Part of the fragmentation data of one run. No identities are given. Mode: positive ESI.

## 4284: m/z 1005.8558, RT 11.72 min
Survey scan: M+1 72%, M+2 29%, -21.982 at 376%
mz: 705.5881; 1005.8541
rel. int.: 95; 100

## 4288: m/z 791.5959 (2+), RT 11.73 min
mz: 81.0698; 83.0854; 86.0961; 95.0853; 124.9993; 146.9815; 184.0730; 185.0769; 606.5553; 608.5208; 650.5164
rel. int.: 5; 4; 12; 6; 4; 13; 100; 5; 7; 5; 13

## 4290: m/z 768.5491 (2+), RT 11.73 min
mz: 86.0962; 124.9996; 146.9815; 184.0730; 185.0765; 585.4833
rel. int.: 14; 4; 20; 100; 7; 8

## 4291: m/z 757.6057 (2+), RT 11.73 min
mz: 86.0963; 184.0730
rel. int.: 9; 100

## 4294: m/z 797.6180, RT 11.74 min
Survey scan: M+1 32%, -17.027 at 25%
mz: 86.0963; 146.9814; 184.0730; 185.0769
rel. int.: 11; 5; 100; 6

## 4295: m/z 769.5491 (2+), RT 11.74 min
mz: 86.0963; 95.0854; 146.9817; 184.0731; 342.2981; 628.5276
rel. int.: 11; 5; 9; 100; 10; 8

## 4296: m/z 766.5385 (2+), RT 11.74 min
mz: 67.0542; 69.0699; 81.0697; 83.0855; 86.0963; 91.0540; 93.0698; 95.0854; 109.1010; 119.0853; 121.1011; 184.0731; 339.2885; 625.5170
rel. int.: 6; 8; 10; 6; 9; 7; 5; 12; 6; 6; 6; 100; 22; 21

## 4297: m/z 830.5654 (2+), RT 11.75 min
mz: 67.0542; 69.0698; 71.0730; 81.0698; 86.0963; 91.0542; 95.0854; 105.0697; 146.9815; 184.0729; 339.2879; 625.5187; 647.4991; 771.4872
rel. int.: 6; 5; 4; 7; 41; 6; 7; 4; 100; 6; 8; 9; 95; 12

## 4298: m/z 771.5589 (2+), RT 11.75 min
mz: 86.0963; 146.9815; 184.0731; 185.0768; 588.4926
rel. int.: 13; 20; 100; 4; 7

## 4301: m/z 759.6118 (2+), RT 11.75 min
mz: 86.0962; 184.0731; 185.0766
rel. int.: 8; 100; 11

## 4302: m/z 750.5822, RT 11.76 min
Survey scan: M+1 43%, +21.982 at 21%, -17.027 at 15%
mz: 86.0962; 184.0731; 185.0767
rel. int.: 7; 100; 14

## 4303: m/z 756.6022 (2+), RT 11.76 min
mz: 86.0963; 184.0731; 185.0766
rel. int.: 9; 100; 6

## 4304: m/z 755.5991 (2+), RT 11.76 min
mz: 86.0963; 184.0731; 185.0767
rel. int.: 7; 100; 5

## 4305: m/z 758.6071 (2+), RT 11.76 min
mz: 86.0962; 184.0731
rel. int.: 8; 100

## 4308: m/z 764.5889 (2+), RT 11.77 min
mz: 86.0963; 184.0731; 185.0766
rel. int.: 8; 100; 9

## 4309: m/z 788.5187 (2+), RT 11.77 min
mz: 86.0963; 120.9658; 164.0079; 184.0731; 185.0767; 647.4989
rel. int.: 9; 10; 9; 100; 14; 9

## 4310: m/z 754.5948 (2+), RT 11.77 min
mz: 86.0963; 184.0731; 185.0767
rel. int.: 9; 100; 6

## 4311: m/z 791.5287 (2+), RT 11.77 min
mz: 67.0542; 69.0698; 81.0697; 83.0854; 86.0962; 95.0856; 120.9660; 146.9816; 164.0080; 184.0732; 185.0766; 606.5557; 628.5286; 650.5116
rel. int.: 8; 6; 7; 6; 12; 9; 35; 12; 25; 100; 8; 11; 6; 40

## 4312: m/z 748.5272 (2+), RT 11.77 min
mz: 86.0963; 184.0731; 185.0768; 186.0780
rel. int.: 8; 100; 16; 5

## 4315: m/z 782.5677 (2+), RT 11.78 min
mz: 86.0963; 146.9815; 184.0731
rel. int.: 10; 7; 100

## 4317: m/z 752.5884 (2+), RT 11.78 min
mz: 86.0963; 184.0731; 185.0768
rel. int.: 8; 100; 7

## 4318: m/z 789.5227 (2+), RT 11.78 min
mz: 86.0962; 120.9658; 164.0078; 184.0730; 185.0767; 648.5034
rel. int.: 9; 7; 5; 100; 9; 8

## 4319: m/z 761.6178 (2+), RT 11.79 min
mz: 86.0962; 184.0731
rel. int.: 8; 100

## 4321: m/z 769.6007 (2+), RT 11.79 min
mz: 67.0542; 69.0698; 79.0541; 81.0698; 91.0541; 93.0697; 95.0854; 109.1010; 119.0854; 121.1010; 146.9815; 184.0732; 342.2986; 628.5272
rel. int.: 19; 19; 12; 25; 17; 15; 28; 15; 19; 14; 16; 100; 60; 57

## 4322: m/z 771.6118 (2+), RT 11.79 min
mz: 67.0541; 69.0699; 81.0697; 83.0854; 86.0963; 95.0854; 146.9815; 184.0731; 185.0763; 342.2979; 344.3047; 566.5104; 588.4937; 630.5360
rel. int.: 5; 5; 6; 4; 18; 6; 28; 100; 4; 4; 7; 4; 10; 12

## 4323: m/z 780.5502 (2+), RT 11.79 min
mz: 57.0699; 67.0542; 81.0698; 83.0854; 86.0962; 95.0853; 121.1008; 135.1168; 146.9814; 184.0730; 575.4967; 597.4807; 639.5622; 721.4794
rel. int.: 4; 7; 8; 5; 40; 8; 5; 4; 100; 39; 14; 47; 5; 8

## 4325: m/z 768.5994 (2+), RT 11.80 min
mz: 67.0542; 69.0698; 81.0698; 86.0963; 91.0539; 95.0852; 146.9815; 184.0730; 339.2877; 340.2912; 341.2951; 563.5001; 585.4844; 627.5223
rel. int.: 9; 11; 10; 24; 9; 13; 54; 100; 9; 9; 12; 9; 16; 23

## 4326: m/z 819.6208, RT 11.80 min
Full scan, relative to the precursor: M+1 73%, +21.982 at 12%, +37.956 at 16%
mz: 86.0962; 146.9814; 184.0730; 185.0763
rel. int.: 10; 6; 100; 5

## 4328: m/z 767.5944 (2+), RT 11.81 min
mz: 67.0541; 69.0699; 81.0697; 83.0853; 91.0539; 93.0698; 95.0854; 97.1010; 109.1009; 119.0855; 184.0731; 339.2885; 340.2913; 626.5196
rel. int.: 14; 17; 20; 15; 15; 14; 21; 11; 11; 12; 100; 32; 28; 49

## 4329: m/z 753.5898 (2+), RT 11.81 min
mz: 86.0962; 146.9812; 184.0730; 185.0766; 264.2681; 570.5204
rel. int.: 12; 4; 100; 6; 4; 8

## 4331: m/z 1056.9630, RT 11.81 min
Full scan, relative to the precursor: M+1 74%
mz: 74.0963
rel. int.: 100

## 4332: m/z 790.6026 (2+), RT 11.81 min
mz: 69.0697; 81.0697; 83.0854; 86.0962; 95.0853; 109.1006; 120.9657; 146.9810; 164.0080; 184.0730; 185.0766; 605.5497; 649.5107
rel. int.: 5; 5; 4; 10; 7; 5; 8; 5; 6; 100; 13; 15; 10

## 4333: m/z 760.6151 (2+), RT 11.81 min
mz: 86.0963; 184.0731; 185.0766; 186.0777
rel. int.: 9; 100; 12; 4

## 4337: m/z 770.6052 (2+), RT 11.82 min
mz: 67.0542; 69.0698; 81.0698; 83.0854; 86.0962; 91.0542; 93.0697; 95.0853; 119.0855; 146.9819; 184.0732; 342.2987; 343.3029; 629.5318
rel. int.: 15; 11; 14; 10; 12; 9; 8; 18; 9; 10; 100; 23; 18; 30

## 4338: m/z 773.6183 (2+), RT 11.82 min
mz: 86.0962; 146.9815; 184.0731; 185.0768
rel. int.: 11; 7; 100; 7

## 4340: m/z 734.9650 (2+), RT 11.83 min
mz: 86.0962; 126.0547; 138.0548; 144.0653; 184.0731; 185.0765; 186.0764; 204.0863; 264.2679
rel. int.: 8; 8; 6; 6; 100; 6; 8; 6; 23

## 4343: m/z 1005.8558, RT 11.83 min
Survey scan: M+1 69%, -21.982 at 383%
mz: 705.5887; 1005.8539
rel. int.: 91; 100

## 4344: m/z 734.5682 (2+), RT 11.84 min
mz: 86.0963; 184.0731; 185.0766; 186.0766; 264.2679
rel. int.: 9; 100; 7; 5; 10

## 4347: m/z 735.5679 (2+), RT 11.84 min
mz: 86.0962; 126.0548; 138.0548; 144.0652; 184.0731; 185.0768; 186.0760; 204.0866; 264.2679; 265.2716
rel. int.: 8; 9; 5; 5; 100; 8; 8; 6; 26; 5

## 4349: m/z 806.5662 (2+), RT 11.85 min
mz: 67.0542; 81.0696; 86.0963; 95.0854; 146.9815; 184.0731; 601.5192; 623.4988; 747.4905; 806.5587
rel. int.: 4; 10; 35; 7; 100; 27; 15; 51; 11; 4

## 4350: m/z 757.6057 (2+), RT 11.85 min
mz: 86.0962; 146.9817; 184.0731
rel. int.: 9; 5; 100

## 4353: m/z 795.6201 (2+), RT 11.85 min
mz: 86.0962; 146.9815; 184.0731
rel. int.: 10; 8; 100

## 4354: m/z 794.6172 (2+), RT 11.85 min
mz: 86.0963; 146.9815; 184.0731; 185.0769; 264.2679; 611.4990
rel. int.: 14; 18; 100; 6; 8; 7

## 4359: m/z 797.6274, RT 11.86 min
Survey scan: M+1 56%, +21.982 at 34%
mz: 86.0963; 146.9815; 184.0730; 185.0765; 614.5087
rel. int.: 14; 17; 100; 5; 8

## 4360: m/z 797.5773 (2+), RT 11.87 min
mz: 86.0962; 146.9815; 184.0730; 185.0765; 614.5088
rel. int.: 14; 16; 100; 6; 7

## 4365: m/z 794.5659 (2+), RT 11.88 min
mz: 86.0963; 146.9815; 184.0730; 185.0764; 264.2670; 611.4988
rel. int.: 14; 24; 100; 6; 4; 10

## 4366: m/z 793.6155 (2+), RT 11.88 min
mz: 86.0963; 184.0732; 185.0768
rel. int.: 9; 100; 5

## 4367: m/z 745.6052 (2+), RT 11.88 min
mz: 86.0962; 184.0730; 185.0767; 604.5271
rel. int.: 8; 100; 5; 11

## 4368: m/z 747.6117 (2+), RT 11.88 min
mz: 86.0963; 184.0730; 185.0767
rel. int.: 8; 100; 8

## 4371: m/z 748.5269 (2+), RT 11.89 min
mz: 67.0542; 79.0541; 81.0697; 86.0962; 91.0540; 93.0698; 95.0853; 107.0853; 119.0853; 184.0731; 185.0766; 266.2834; 364.2599; 385.2733
rel. int.: 9; 10; 7; 8; 8; 10; 7; 6; 6; 100; 9; 8; 10; 31

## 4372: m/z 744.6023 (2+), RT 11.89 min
mz: 86.0962; 184.0731; 185.0768
rel. int.: 8; 100; 6

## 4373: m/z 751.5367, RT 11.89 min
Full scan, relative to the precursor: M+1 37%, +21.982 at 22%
mz: 67.0541; 79.0541; 81.0698; 86.0962; 91.0540; 93.0696; 184.0731; 185.0767; 266.2831; 388.2826
rel. int.: 4; 4; 4; 8; 4; 5; 100; 6; 4; 16

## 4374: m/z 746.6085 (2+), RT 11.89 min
mz: 86.0962; 184.0730
rel. int.: 8; 100

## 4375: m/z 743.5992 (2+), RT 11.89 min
mz: 86.0962; 184.0731; 185.0768
rel. int.: 8; 100; 5

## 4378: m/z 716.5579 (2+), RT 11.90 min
mz: 86.0963; 184.0731
rel. int.: 7; 100

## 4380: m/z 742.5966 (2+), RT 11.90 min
mz: 86.0962; 184.0731
rel. int.: 8; 100

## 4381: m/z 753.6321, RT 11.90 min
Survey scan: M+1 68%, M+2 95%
mz: 86.0963; 184.0732; 185.0768
rel. int.: 9; 100; 4

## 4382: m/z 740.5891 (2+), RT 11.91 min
mz: 86.0962; 184.0730; 185.0767
rel. int.: 9; 100; 4

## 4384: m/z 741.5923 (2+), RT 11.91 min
mz: 86.0962; 184.0731; 185.0768
rel. int.: 7; 100; 5

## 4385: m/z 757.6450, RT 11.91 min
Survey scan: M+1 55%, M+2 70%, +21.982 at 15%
mz: 86.0962; 146.9814; 184.0731; 185.0768
rel. int.: 9; 8; 100; 5

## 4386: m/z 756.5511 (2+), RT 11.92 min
mz: 86.0963; 146.9816; 184.0731; 185.0767; 551.5023; 573.4825
rel. int.: 15; 26; 100; 9; 5; 8

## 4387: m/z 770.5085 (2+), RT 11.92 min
mz: 67.0541; 79.0541; 81.0698; 86.0963; 95.0854; 120.9659; 146.9815; 164.0077; 184.0732; 279.2676; 487.2180; 587.5320; 629.4840; 727.4673
rel. int.: 23; 22; 24; 31; 30; 84; 100; 62; 76; 25; 21; 27; 48; 34

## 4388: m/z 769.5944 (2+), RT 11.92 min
mz: 57.0701; 67.0542; 71.0853; 81.0698; 86.0962; 91.0541; 95.0853; 146.9815; 184.0731; 342.2990; 344.3149; 564.5461; 586.5289; 628.5284
rel. int.: 17; 12; 14; 17; 40; 11; 21; 100; 94; 13; 16; 20; 29; 33

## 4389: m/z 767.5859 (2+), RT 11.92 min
mz: 57.0701; 71.0855; 81.0696; 86.0962; 91.0540; 95.0853; 146.9815; 184.0731; 185.0765; 341.3036; 342.3083; 562.5370; 584.5201; 626.5195
rel. int.: 13; 9; 10; 22; 7; 11; 54; 100; 12; 14; 11; 8; 14; 25

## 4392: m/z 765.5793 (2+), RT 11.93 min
mz: 57.0700; 67.0542; 81.0697; 86.0962; 93.0696; 95.0855; 146.9814; 184.0731; 185.0762; 388.2823; 560.5323; 582.5144; 706.5019
rel. int.: 5; 5; 4; 34; 4; 7; 84; 100; 6; 10; 18; 20; 7

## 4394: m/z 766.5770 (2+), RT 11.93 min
mz: 57.0700; 67.0542; 71.0854; 81.0698; 85.1009; 86.0962; 91.0538; 93.0697; 95.0854; 146.9815; 184.0730; 341.3042; 583.5158; 625.5183
rel. int.: 7; 5; 6; 6; 4; 13; 5; 5; 9; 12; 100; 14; 5; 14

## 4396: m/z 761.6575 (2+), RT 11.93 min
mz: 86.0962; 146.9816; 184.0730; 388.2824
rel. int.: 9; 7; 100; 6

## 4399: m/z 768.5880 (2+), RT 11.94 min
mz: 57.0700; 71.0855; 81.0698; 86.0962; 95.0854; 124.9997; 146.9815; 167.9797; 184.0730; 185.0764; 186.0773; 563.5444; 585.5272; 627.5261
rel. int.: 6; 5; 6; 23; 5; 5; 51; 4; 100; 12; 6; 7; 12; 13

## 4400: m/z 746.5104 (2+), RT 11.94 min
mz: 86.0963; 184.0731; 185.0768
rel. int.: 8; 100; 6

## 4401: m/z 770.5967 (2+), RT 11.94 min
mz: 81.0697; 86.0963; 93.0697; 95.0852; 120.9660; 146.9814; 164.0083; 184.0732; 185.0768; 279.2680; 487.2201; 587.5352; 629.4979; 727.4669
rel. int.: 13; 26; 13; 16; 52; 80; 33; 100; 13; 16; 15; 19; 26; 21

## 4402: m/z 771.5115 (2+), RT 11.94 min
mz: 67.0541; 71.0853; 81.0697; 83.0854; 86.0962; 93.0698; 120.9659; 146.9815; 164.0080; 184.0731; 566.5511; 588.5355; 630.5009; 728.4618
rel. int.: 10; 9; 12; 9; 45; 11; 23; 100; 20; 92; 18; 30; 20; 11

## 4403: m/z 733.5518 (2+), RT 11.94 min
mz: 67.0542; 81.0697; 86.0962; 91.0539; 93.0698; 95.0854; 119.0853; 121.1010; 184.0731; 185.0767; 272.3051; 364.2828; 370.2805; 592.5275
rel. int.: 10; 11; 10; 7; 7; 10; 6; 6; 100; 11; 7; 14; 9; 21

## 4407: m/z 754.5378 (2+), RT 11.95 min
mz: 86.0962; 104.1068; 184.0731; 185.0765; 327.2885; 613.5165
rel. int.: 10; 6; 100; 8; 6; 5

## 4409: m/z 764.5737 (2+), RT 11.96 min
mz: 86.0962; 146.9816; 184.0731; 185.0769; 559.5314; 581.5082; 705.4894
rel. int.: 19; 34; 100; 14; 4; 9; 4

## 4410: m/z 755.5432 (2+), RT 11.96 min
mz: 86.0963; 184.0731; 185.0768
rel. int.: 9; 100; 4

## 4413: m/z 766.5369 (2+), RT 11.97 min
mz: 86.0963; 146.9816; 184.0732; 625.5171
rel. int.: 10; 5; 100; 4

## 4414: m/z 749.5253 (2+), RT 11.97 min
mz: 86.0962; 120.9658; 164.0078; 184.0731; 185.0765; 386.2762
rel. int.: 8; 5; 4; 100; 4; 4

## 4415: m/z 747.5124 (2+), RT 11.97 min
mz: 86.0962; 120.9658; 164.0079; 184.0731; 185.0767
rel. int.: 7; 5; 4; 100; 5

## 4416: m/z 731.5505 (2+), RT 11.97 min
mz: 67.0541; 79.0542; 81.0698; 86.0962; 91.0540; 93.0698; 95.0852; 119.0853; 133.1009; 184.0731; 270.2967; 364.2828; 368.2733; 590.5172
rel. int.: 6; 6; 8; 8; 6; 6; 6; 7; 5; 100; 7; 15; 8; 5

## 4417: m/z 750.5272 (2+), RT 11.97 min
mz: 86.0962; 120.9657; 184.0730; 185.0769
rel. int.: 9; 5; 100; 10

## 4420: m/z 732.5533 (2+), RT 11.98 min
mz: 67.0542; 79.0541; 81.0697; 86.0962; 91.0540; 93.0698; 95.0853; 105.0697; 119.0852; 184.0731; 185.0766; 364.2831; 365.2848; 369.2766
rel. int.: 7; 6; 7; 8; 6; 5; 6; 5; 8; 100; 7; 10; 5; 6

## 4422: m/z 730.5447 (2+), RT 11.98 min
mz: 67.0542; 69.0697; 79.0541; 81.0697; 91.0543; 93.0697; 95.0852; 109.1011; 119.0852; 121.1008; 184.0730; 364.2828; 365.2922; 589.5169
rel. int.: 17; 10; 9; 21; 9; 10; 19; 8; 11; 11; 100; 9; 8; 24

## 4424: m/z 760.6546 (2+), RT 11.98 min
mz: 86.0962; 184.0731
rel. int.: 8; 100

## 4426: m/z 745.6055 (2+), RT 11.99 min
mz: 86.0963; 184.0731; 185.0764
rel. int.: 8; 100; 5

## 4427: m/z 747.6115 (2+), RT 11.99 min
mz: 86.0962; 120.9660; 164.0079; 184.0731; 185.0768
rel. int.: 7; 9; 7; 100; 5

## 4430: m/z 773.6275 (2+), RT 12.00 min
mz: 86.0962; 184.0730; 185.0767
rel. int.: 8; 100; 5

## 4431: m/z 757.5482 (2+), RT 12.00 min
mz: 86.0962; 120.9660; 146.9814; 184.0730
rel. int.: 9; 5; 5; 100

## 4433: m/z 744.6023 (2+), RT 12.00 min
mz: 86.0963; 184.0730; 185.0764
rel. int.: 7; 100; 4

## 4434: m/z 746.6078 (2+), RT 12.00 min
mz: 81.0697; 86.0962; 95.0855; 120.9659; 145.9972; 164.0079; 184.0730; 185.0761; 279.2670; 463.2203; 605.4899; 703.4637
rel. int.: 4; 7; 5; 26; 4; 22; 100; 7; 7; 7; 12; 11

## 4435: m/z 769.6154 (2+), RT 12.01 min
mz: 86.0962; 184.0730; 185.0767
rel. int.: 8; 100; 4

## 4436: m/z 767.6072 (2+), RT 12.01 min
mz: 86.0963; 184.0730; 185.0767
rel. int.: 8; 100; 7

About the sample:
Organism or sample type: Homo sapiens
Instrument: Thermo Q Exactive Orbitrap
This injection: material: lung cancer cells; genotype: wild type; method: reversed phase C18, positive mode; time: 24 hours; strain: A549; sample source: A549 cell line
Data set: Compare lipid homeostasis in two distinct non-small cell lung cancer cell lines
